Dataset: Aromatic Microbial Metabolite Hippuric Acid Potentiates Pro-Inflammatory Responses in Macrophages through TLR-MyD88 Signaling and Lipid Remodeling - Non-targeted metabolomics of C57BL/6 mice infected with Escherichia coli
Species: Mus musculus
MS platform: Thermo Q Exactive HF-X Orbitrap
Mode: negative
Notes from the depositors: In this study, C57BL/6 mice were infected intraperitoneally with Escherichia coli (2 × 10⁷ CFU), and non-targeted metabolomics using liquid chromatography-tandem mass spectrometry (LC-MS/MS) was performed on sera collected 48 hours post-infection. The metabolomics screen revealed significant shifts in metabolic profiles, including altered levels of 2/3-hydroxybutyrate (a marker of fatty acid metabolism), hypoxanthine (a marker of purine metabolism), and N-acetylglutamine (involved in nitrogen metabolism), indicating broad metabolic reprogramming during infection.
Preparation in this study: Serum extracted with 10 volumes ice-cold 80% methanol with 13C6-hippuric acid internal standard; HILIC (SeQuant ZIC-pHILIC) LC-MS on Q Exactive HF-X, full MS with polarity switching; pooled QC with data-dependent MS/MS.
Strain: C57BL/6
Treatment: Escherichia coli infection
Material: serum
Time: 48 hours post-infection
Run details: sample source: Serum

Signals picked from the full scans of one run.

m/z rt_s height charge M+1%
219.1756 860 3.3e6 - -
157.1234 860 1.6e6 - -
272.9244 860 9.0e5 - -
89.0245 860 8.2e5 - -
96.9601 860 4.4e5 - -
138.0197 861 2.1e6 - -
86.9748 861 1.6e6 - -
548.8549 861 6.9e5 - -
178.8844 861 2.8e5 - -
214.9369 862 1.6e6 - -
196.8949 862 5.3e5 - -
276.8805 862 4.3e5 1 8
86.9748 863 2.3e6 1 2
78.9591 863 1.5e6 - -
101.0608 863 8.9e5 - -
174.9530 863 4.6e5 - -
174.9526 864 6.7e5 - -
94.9903 864 6.0e5 - -
80.9652 866 2.2e5 - -
140.9612 867 7.3e5 - -
101.0608 868 9.6e5 - -
121.0295 869 1.2e6 - -
115.0764 869 1.1e6 - -
550.8312 869 6.9e5 - -
191.0199 871 4.3e6 - -
91.0221 871 1.6e6 1 4
157.1234 871 1.5e6 - -
166.0543 871 7.8e5 - -
96.9697 875 1.4e6 - -
87.0452 875 7.1e5 - -
84.0091 876 4.5e6 - -
276.8863 876 2.7e5 - -
726.7956 877 1.0e6 - -
115.0764 878 1.1e6 - -
196.9387 879 1.7e6 - -
392.8774 880 2.4e6 - -
214.9369 880 1.8e6 - -
178.8843 880 2.5e5 - -
191.0199 881 4.1e6 - -
138.0197 881 2.4e6 - -
176.9608 881 1.0e6 - -
256.8716 881 6.8e5 - -
93.0346 883 2.9e6 - -
116.9286 883 2.4e6 - -
84.0091 884 4.3e6 - -
174.9621 884 5.1e5 - -
138.0197 885 2.5e6 - -
143.1078 885 1.5e6 - -
121.0295 885 1.3e6 - -
101.0608 885 1.0e6 - -
166.0544 885 8.2e5 1 8
93.0346 886 3.1e6 - -
219.1756 886 3.0e6 - -
272.8878 887 7.9e5 - -
234.9237 888 1.9e6 - -
96.9697 888 1.4e6 - -
138.0197 890 2.3e6 - -
91.0221 890 1.7e6 - -
176.9609 890 1.0e6 - -
174.9383 890 2.5e5 - -
87.0452 892 6.9e5 - -
101.0608 895 1.0e6 - -
216.9254 897 4.9e5 - -
93.0346 898 2.9e6 - -
138.0197 898 2.5e6 - -
214.9369 898 1.8e6 - -
157.1234 898 1.5e6 - -
87.0452 898 7.0e5 - -
219.1756 900 3.0e6 - -
115.0764 901 1.1e6 - -
89.0245 901 7.8e5 - -
74.9938 901 3.2e5 - -
101.0608 903 9.0e5 - -
113.0244 903 2.3e5 - -
174.9639 904 2.7e5 - -
116.9285 905 2.3e6 - -
334.8491 905 6.5e5 - -
174.9749 905 2.2e5 - -
93.0346 906 3.0e6 - -
121.0295 906 1.2e6 - -
194.9062 908 1.8e6 - -
78.9589 908 1.3e6 - -
191.0199 909 3.7e6 - -
101.0608 909 9.4e5 - -
94.9930 912 2.1e5 - -
116.9286 913 2.5e6 - -
166.0544 913 8.7e5 - -
174.9380 915 2.2e5 - -
86.9747 917 2.3e6 - -
116.9285 917 2.1e6 - -
196.9387 917 1.9e6 - -
143.1078 917 1.4e6 - -
96.9697 917 1.3e6 - -
91.0221 920 1.7e6 - -
174.9523 920 6.4e5 - -
101.0608 921 9.5e5 - -
87.0452 921 6.8e5 - -
115.0764 922 1.1e6 - -
219.1756 923 2.9e6 - -
84.0091 927 4.3e6 - -
191.0199 927 3.5e6 - -
93.0346 927 3.0e6 - -
116.9285 927 2.4e6 - -
157.1234 927 1.4e6 - -
352.8596 927 4.6e5 - -
101.0608 928 1.0e6 - -
89.0245 928 7.4e5 - -
143.1077 929 1.5e6 - -
91.0221 930 1.7e6 - -
121.0295 930 1.1e6 - -
214.9369 931 1.7e6 - -
234.9361 931 6.9e5 - -
138.0197 932 2.4e6 - -
374.8790 932 6.9e5 - -
191.0198 935 3.0e6 - -
116.9285 935 2.4e6 - -
96.9697 935 1.4e6 - -
84.0091 937 4.1e6 - -
234.9237 938 2.3e6 - -
572.8129 938 2.3e5 - -
548.8674 939 1.2e6 - -
414.8592 939 2.8e5 - -
84.0092 940 3.8e6 - -
194.9059 940 2.4e6 - -
372.9028 940 2.2e6 1 2
176.9609 940 8.6e5 - -
394.8727 940 3.6e5 1 21
191.0199 942 3.1e6 - -
570.8494 942 8.8e5 - -
394.8848 943 1.8e6 1 2
143.1077 943 1.4e6 - -
592.8318 943 6.9e5 - -
416.8671 944 1.7e6 1 2
614.8138 944 4.3e5 - -
438.8490 945 1.2e6 - -
460.8312 945 8.2e5 1 13
636.7958 945 4.7e5 - -
427.8581 945 3.7e5 - -
500.8237 945 2.6e5 - -
548.8140 945 2.5e5 - -
392.8583 946 4.3e5 - -
403.8492 946 3.9e5 - -
291.8994 946 3.2e5 - -
566.7957 946 3.0e5 - -
359.8725 946 2.3e5 - -
544.8133 946 2.2e5 - -
116.9286 947 2.9e6 - -
80.0118 947 1.3e6 - -
419.8457 947 9.3e5 - -
346.8671 947 7.6e5 - -
388.8585 947 6.5e5 - -
335.8763 947 6.0e5 - -
366.8634 947 4.4e5 - -
467.8228 947 4.0e5 - -
478.8135 947 3.9e5 - -
414.8402 947 3.4e5 - -
520.8049 947 3.2e5 - -
456.8317 947 3.2e5 - -
117.9287 947 2.9e5 - -
172.9580 947 2.4e5 - -
452.8318 948 1.0e6 - -
558.7963 948 1.0e6 - -
399.8493 948 9.4e5 - -
472.8280 948 8.1e5 - -
505.8138 948 7.7e5 - -
525.8101 948 6.9e5 - -
531.7959 948 4.1e5 - -
600.7881 948 3.5e5 - -
195.9059 948 3.5e5 - -
584.7784 948 3.1e5 - -
578.7923 948 3.1e5 - -
637.7603 948 2.4e5 - -
184.9681 950 2.8e6 - -
206.9500 950 1.0e6 - -
664.7613 950 5.6e5 - -
631.7749 950 4.8e5 - -
611.7788 950 4.7e5 3 67
218.9207 951 3.3e6 - -
91.0221 951 1.7e6 - -
145.9835 951 1.4e6 - -
157.1234 951 1.4e6 - -
647.4407 951 3.3e5 - -
770.7255 951 3.1e5 - -
717.7436 951 2.9e5 - -
790.7224 951 2.3e5 - -
684.7575 951 2.2e5 - -
797.7263 952 3.8e5 - -
749.4150 952 3.3e5 - -
753.4053 952 2.6e5 - -
138.0196 953 2.4e6 - -
115.0764 953 1.1e6 - -
665.4409 953 4.8e5 - -
140.9656 953 2.5e5 - -
236.9313 955 2.1e6 - -
736.0842 955 4.1e5 - -
400.8518 955 3.0e5 - -
280.8952 955 2.8e5 - -
256.9181 955 2.5e5 - -
84.9907 955 2.1e5 - -
86.9747 956 2.2e6 - -
